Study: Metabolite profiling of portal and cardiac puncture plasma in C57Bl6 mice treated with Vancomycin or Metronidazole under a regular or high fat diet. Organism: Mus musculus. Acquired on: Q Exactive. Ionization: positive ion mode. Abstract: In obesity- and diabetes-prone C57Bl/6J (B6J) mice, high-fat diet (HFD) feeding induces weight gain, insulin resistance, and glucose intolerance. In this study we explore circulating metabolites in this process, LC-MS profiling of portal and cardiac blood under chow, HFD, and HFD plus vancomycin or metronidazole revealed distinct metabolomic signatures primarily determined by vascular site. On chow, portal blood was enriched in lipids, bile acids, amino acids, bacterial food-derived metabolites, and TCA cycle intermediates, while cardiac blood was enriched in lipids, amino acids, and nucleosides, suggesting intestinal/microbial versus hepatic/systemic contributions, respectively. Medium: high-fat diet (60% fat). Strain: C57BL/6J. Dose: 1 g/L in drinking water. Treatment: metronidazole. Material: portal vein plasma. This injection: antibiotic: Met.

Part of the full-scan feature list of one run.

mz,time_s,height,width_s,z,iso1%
321.085,448,8.4e5,2,1,14
631.444,448,1.7e5,2,-,-
217.103,448,5.5e5,11,1,16
411.054,448,2.9e5,2,-,-
158.971,448,2.6e5,2,-,-
299.104,448,2.0e6,2,1,15
261.129,448,2.9e5,6,-,-
780.543,448,2.0e5,2,-,-
391.281,448,2.0e5,16,-,-
101.059,449,3.5e5,2,-,-
268.960,449,1.7e5,4,-,-
173.077,449,7.5e5,6,-,-
145.107,449,1.1e6,3,1,8
100.075,449,3.2e5,5,-,-
135.101,450,2.1e5,18,-,-
119.089,450,8.8e5,1,-,-
103.086,450,2.6e5,3,-,-
200.974,450,1.9e5,7,-,-
104.106,450,2.2e6,4,-,-
142.085,450,2.5e5,7,-,-
242.924,450,2.5e5,4,-,-
501.984,451,6.3e5,3,1,10
379.246,451,2.8e5,3,-,-
569.970,451,2.7e5,3,-,-
366.009,451,8.0e5,3,1,10
433.997,451,7.8e5,3,1,11
178.992,451,3.4e5,8,-,-
421.256,451,9.7e5,5,1,17
505.070,451,3.2e5,3,-,-
283.124,451,2.8e5,3,-,-
573.057,451,2.5e5,2,-,-
606.445,451,1.8e5,4,1,37
230.036,451,2.3e6,4,1,6
369.095,451,1.8e6,3,1,11
261.142,451,6.8e5,3,1,15
602.412,451,5.0e5,3,1,39
222.147,451,3.1e5,3,1,18
423.734,451,2.1e5,3,-,-
644.129,451,1.9e5,3,-,-
295.126,451,1.8e5,3,-,-
163.052,452,1.5e6,3,1,7
437.083,452,4.3e5,3,1,17
703.568,452,1.8e5,5,1,43
301.109,452,1.6e6,3,1,11
580.429,452,9.7e5,3,1,37
440.169,452,5.0e5,3,1,17
421.758,452,3.9e5,3,2,42
576.142,452,2.3e5,2,-,-
229.153,452,2.3e5,3,1,25
508.156,452,2.2e5,2,1,33
203.075,452,1.9e5,4,-,-
159.112,452,1.7e5,3,-,-
306.073,452,6.9e5,5,1,11
309.159,452,5.2e5,3,1,12
758.562,452,3.1e5,9,-,-
786.593,452,2.7e5,9,1,60
178.023,452,2.5e5,3,-,-
174.123,452,1.9e5,5,-,-
141.065,453,2.7e6,2,1,7
123.055,453,3.1e5,3,-,-
448.219,453,2.8e5,3,1,20
220.018,453,1.7e5,7,-,-
572.366,453,6.7e5,3,1,29
377.146,453,5.8e5,3,1,17
125.129,453,4.9e5,3,-,-
550.384,453,4.7e5,3,1,33
130.085,453,4.7e5,6,-,-
238.086,453,4.4e5,3,-,-
571.355,453,2.4e5,9,-,-
594.348,453,1.8e5,3,1,40
81.134,454,1.9e5,3,-,-
75.099,454,6.8e5,9,-,-
592.331,454,3.6e5,5,1,30
578.414,454,3.0e5,4,-,-
729.376,454,1.8e5,3,1,44
600.396,454,1.8e5,3,1,37
118.122,454,1.1e6,2,-,-
658.304,454,5.9e5,3,1,33
591.321,455,1.3e6,4,-,-
180.068,455,4.3e5,4,1,12
142.947,455,1.8e6,1,-,-
164.929,455,1.6e6,1,-,-
118.122,455,1.4e6,2,-,-
142.085,455,1.8e5,5,-,-
470.157,455,2.2e5,3,1,26
380.187,456,2.9e6,4,1,17
402.169,456,8.5e5,3,1,15
105.110,456,6.3e5,3,1,3
173.020,456,6.3e5,5,-,-
232.916,456,5.9e5,4,-,-
148.096,456,5.1e5,6,1,8
614.335,456,3.8e5,4,1,38
195.002,456,3.2e5,5,-,-
216.983,456,2.5e5,5,-,-
260.184,456,1.1e6,3,1,13
548.369,457,7.5e5,3,1,35
88.112,457,2.2e5,4,-,-
377.230,457,1.7e5,4,2,40
164.929,457,2.2e6,3,-,-
132.101,457,1.3e6,6,1,7
